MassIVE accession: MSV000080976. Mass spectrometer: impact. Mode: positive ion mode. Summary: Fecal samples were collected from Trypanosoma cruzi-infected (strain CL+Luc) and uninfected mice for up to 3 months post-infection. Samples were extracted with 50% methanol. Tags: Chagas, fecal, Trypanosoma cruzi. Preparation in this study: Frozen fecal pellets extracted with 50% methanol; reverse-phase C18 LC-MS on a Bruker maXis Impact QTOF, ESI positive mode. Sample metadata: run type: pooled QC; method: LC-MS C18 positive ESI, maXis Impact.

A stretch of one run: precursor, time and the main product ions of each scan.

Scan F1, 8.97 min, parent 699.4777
mz,intensity
699.478,100
447.294,10
117.096,8
389.254,7
505.335,6
563.380,6
175.138,5
679.460,5
621.415,4
233.179,4
331.212,4
157.106,3
99.084,2
313.199,2
371.244,2
186.127,2
506.341,2
696.470,2
696.224,2
133.090,2
157.125,2
87.049,2

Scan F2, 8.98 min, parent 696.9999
mz,intensity
117.095,100
447.294,70
175.136,65
693.792,65
389.254,59
693.452,53
505.337,50
563.379,45
621.422,44
694.123,42
115.079,39
694.450,33
233.180,32
186.128,29
679.465,26
157.106,23
331.213,21
99.085,21
564.387,21
694.786,20
133.090,20
157.129,19

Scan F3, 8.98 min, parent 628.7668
mz,intensity
117.097,100
447.290,85
175.137,73
563.375,68
505.336,67
133.088,61
389.253,59
393.211,58
355.071,58
99.085,47
115.079,46
625.411,43
625.375,42
626.391,34
451.261,33
223.070,32
157.125,32
233.180,32
331.209,30
567.337,29
625.751,29
438.281,27

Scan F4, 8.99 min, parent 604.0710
mz,intensity
601.064,100
600.729,72
601.401,51
117.095,29
447.292,22
175.136,21
563.379,18
505.341,17
601.734,17
377.180,9
551.308,9
487.329,8
87.051,8
601.152,8
551.341,7
602.071,7
157.125,7
89.064,7
349.191,6
81.037,6
233.179,6
432.264,6

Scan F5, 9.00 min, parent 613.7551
mz,intensity
611.390,100
611.889,67
117.095,27
389.254,21
133.089,19
611.064,19
563.375,18
447.294,17
505.335,16
99.084,16
144.083,15
87.050,14
331.210,14
588.893,14
610.720,13
177.114,11
355.070,11
175.135,11
349.185,11
375.236,11
588.388,11
610.390,10

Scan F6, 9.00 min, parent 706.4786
mz,intensity
117.096,100
133.091,83
175.136,81
87.050,53
89.066,51
157.127,49
115.080,46
144.080,37
233.179,30
505.327,30
579.363,29
447.293,28
405.249,28
703.443,27
670.462,27
99.085,26
188.107,26
649.432,26
703.793,25
683.426,24
704.131,23
461.283,23

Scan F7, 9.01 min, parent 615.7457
mz,intensity
615.740,100
389.252,17
117.096,15
505.332,13
447.284,12
175.136,11
612.392,9
133.089,9
563.383,8
313.202,7
331.212,6
429.284,5
233.175,5
371.245,5
157.106,5
186.126,5
89.065,5
349.187,5
197.122,5
87.048,4
390.263,4
613.713,4

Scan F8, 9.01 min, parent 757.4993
mz,intensity
757.501,100
117.095,17
175.137,16
447.301,10
233.177,7
389.251,6
157.107,5
505.330,5
737.480,5
563.372,5
186.131,5
621.422,5
99.085,5
157.125,4
679.445,4
621.380,4
438.287,4
447.258,4
331.212,4
371.248,4
389.222,3
409.272,3

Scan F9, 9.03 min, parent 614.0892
mz,intensity
611.387,100
611.894,89
447.297,49
389.247,36
117.094,35
505.331,31
563.377,31
133.089,28
610.735,27
313.200,27
612.390,24
175.135,23
371.239,23
355.074,20
233.175,20
534.340,20
349.188,20
331.206,16
581.353,16
87.050,16
299.071,15
115.080,15

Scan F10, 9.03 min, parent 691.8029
mz,intensity
117.095,100
133.090,66
175.136,50
689.119,47
447.298,46
389.246,42
505.336,41
688.778,39
679.459,33
115.080,32
688.451,32
233.178,31
87.050,29
99.086,28
89.064,27
177.117,25
689.449,24
331.209,24
621.422,23
108.091,23
195.124,22
634.426,22

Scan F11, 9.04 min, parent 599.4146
mz,intensity
447.293,100
389.253,94
117.094,85
133.090,70
505.335,70
563.374,60
177.115,57
363.201,50
537.329,42
175.135,42
87.047,39
595.365,37
115.079,36
596.389,36
157.121,35
313.202,35
99.086,34
425.772,33
596.051,33
597.379,32
89.065,31
454.294,31

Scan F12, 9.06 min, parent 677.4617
mz,intensity
117.096,100
674.443,85
133.091,83
674.102,64
177.116,58
99.084,57
144.081,56
89.065,56
175.138,55
507.315,54
674.768,47
447.290,46
291.224,36
391.233,35
563.370,33
675.114,33
637.408,31
389.247,30
639.393,30
419.269,28
157.125,27
381.239,27

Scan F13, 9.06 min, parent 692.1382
mz,intensity
175.137,100
117.096,98
389.251,79
689.450,62
133.088,61
505.335,55
563.373,51
688.783,48
447.291,48
233.177,42
87.049,41
144.081,37
157.127,35
99.085,34
653.403,34
89.063,30
349.180,29
147.107,29
621.418,28
681.447,27
689.122,24
623.396,24

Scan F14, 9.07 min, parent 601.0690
mz,intensity
601.063,100
447.293,20
389.251,13
117.095,11
313.202,11
175.136,10
563.374,10
396.237,9
133.090,8
505.339,8
99.085,7
363.195,7
479.283,7
331.209,7
157.105,6
371.235,6
305.159,6
177.113,6
595.363,6
89.064,6
537.321,5
561.363,5

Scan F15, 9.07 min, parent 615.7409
mz,intensity
615.739,100
117.095,14
447.290,14
389.251,10
505.334,9
331.206,8
563.364,8
612.392,8
115.079,7
175.134,6
313.202,6
534.345,6
87.050,5
349.185,5
612.899,5
448.298,5
371.241,4
564.384,4
233.177,4
476.312,4
523.308,4
133.091,3

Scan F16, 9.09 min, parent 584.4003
mz,intensity
582.369,100
117.097,88
582.871,81
447.292,78
299.139,61
389.252,57
505.334,53
331.212,40
551.351,34
380.245,34
157.108,31
564.380,30
581.375,30
377.215,29
175.137,28
313.199,28
563.372,28
432.267,26
319.177,25
133.089,24
371.245,24
548.354,23

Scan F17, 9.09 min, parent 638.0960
mz,intensity
635.087,100
87.047,73
117.095,69
635.424,54
635.146,48
634.747,43
636.154,40
175.137,36
505.335,36
447.293,33
313.203,31
133.091,30
615.747,28
203.129,28
89.064,27
616.083,26
563.372,25
389.246,24
447.256,23
617.392,23
621.420,22
617.907,22

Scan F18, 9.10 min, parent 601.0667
mz,intensity
601.063,100
447.293,16
389.252,15
505.337,12
175.139,12
117.097,11
563.370,9
425.261,8
363.203,8
133.090,8
331.210,7
313.201,7
595.372,7
421.241,7
537.324,6
81.036,6
233.178,6
157.128,5
186.127,5
371.248,5
396.740,5
448.297,5

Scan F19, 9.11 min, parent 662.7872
mz,intensity
117.096,100
175.137,62
659.760,53
389.252,49
133.091,48
99.086,47
659.431,44
233.176,37
89.065,36
447.290,31
563.372,31
115.079,31
621.419,30
660.094,30
611.362,29
363.205,29
177.114,29
505.332,28
639.398,26
593.387,25
405.250,25
660.433,24

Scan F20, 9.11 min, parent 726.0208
mz,intensity
117.096,100
175.137,77
563.377,67
447.295,67
505.338,61
722.808,59
389.256,54
233.179,48
723.139,43
621.418,36
723.476,31
723.810,29
679.459,29
99.085,25
186.126,25
157.123,24
157.110,24
506.342,21
331.213,21
115.080,18
724.142,17
680.463,16

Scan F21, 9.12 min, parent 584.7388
mz,intensity
582.366,100
582.871,80
447.296,64
389.255,58
505.334,53
563.381,53
175.136,52
581.379,50
299.145,45
435.257,40
184.893,40
151.090,38
582.044,35
487.322,34
371.236,34
390.256,33
359.212,33
548.370,31
439.264,30
313.192,29
177.119,29
490.323,29

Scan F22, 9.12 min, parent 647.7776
mz,intensity
117.096,100
175.137,60
644.744,57
447.294,54
645.427,47
133.091,44
99.085,43
389.250,39
177.115,38
89.065,37
87.050,34
115.079,33
361.225,32
233.181,32
313.203,31
505.338,31
371.240,30
166.094,24
563.383,22
645.093,22
345.205,20
535.347,20

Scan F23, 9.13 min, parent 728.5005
mz,intensity
728.498,100
447.293,9
117.095,8
563.377,7
505.333,7
389.252,6
175.137,5
621.417,5
186.128,4
679.458,4
99.085,3
233.177,3
115.081,2
371.242,2
331.209,2
215.149,2
564.381,2
313.203,2
157.127,2
157.106,2
448.299,2
622.423,1

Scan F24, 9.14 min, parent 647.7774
mz,intensity
117.096,100
175.137,70
447.296,52
133.090,52
505.333,48
644.756,45
645.426,37
89.065,36
645.090,35
115.080,35
563.383,34
81.036,33
157.129,30
87.049,28
233.179,27
108.090,27
625.381,25
389.249,24
521.329,24
99.085,23
433.275,23
166.095,23

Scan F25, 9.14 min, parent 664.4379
mz,intensity
664.440,100
117.095,11
563.377,10
389.250,10
447.296,9
505.338,9
175.139,7
99.085,7
611.367,6
157.126,6
621.420,6
177.115,5
437.236,5
462.285,5
87.049,5
133.088,5
520.324,5
549.345,5
144.083,4
661.414,4
553.327,4
188.110,4

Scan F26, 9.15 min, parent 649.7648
mz,intensity
649.763,100
505.337,11
117.096,11
447.294,10
389.251,9
133.091,8
563.375,8
647.423,8
175.137,7
99.084,7
621.412,7
469.286,5
647.073,5
313.202,5
87.048,5
393.210,5
115.080,4
395.248,4
609.381,4
411.251,4
89.065,4
440.274,4

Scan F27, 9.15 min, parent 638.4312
mz,intensity
635.088,100
635.421,79
635.755,33
634.753,20
87.050,14
117.095,13
636.088,12
175.137,10
447.297,9
115.079,7
389.253,7
563.381,6
89.065,6
177.117,6
617.396,6
636.143,5
166.092,5
419.259,5
233.179,5
621.418,5
636.898,5
133.090,5

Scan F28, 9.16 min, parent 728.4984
mz,intensity
728.499,100
447.294,9
505.335,8
117.095,7
389.250,7
563.376,6
621.416,5
175.137,5
233.178,4
679.460,4
331.212,3
186.128,3
157.126,3
313.200,3
99.086,3
622.428,3
157.107,2
564.377,2
390.257,2
506.337,2
133.090,2
448.296,2

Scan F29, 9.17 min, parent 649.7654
mz,intensity
649.764,100
117.096,12
175.136,10
447.293,10
505.332,10
389.250,7
563.377,6
157.124,6
498.310,5
440.271,5
647.430,5
393.211,5
115.079,5
133.090,4
621.420,4
99.085,4
411.252,4
177.115,4
233.178,4
622.423,4
144.081,4
625.379,4

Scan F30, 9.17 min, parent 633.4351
mz,intensity
630.418,100
447.293,99
175.136,94
505.336,87
621.419,79
389.245,78
117.096,77
133.090,69
563.372,68
631.405,54
631.903,54
331.210,53
87.049,49
419.261,46
476.300,46
630.083,41
565.351,40
433.278,39
157.124,39
313.196,38
439.282,38
409.271,36
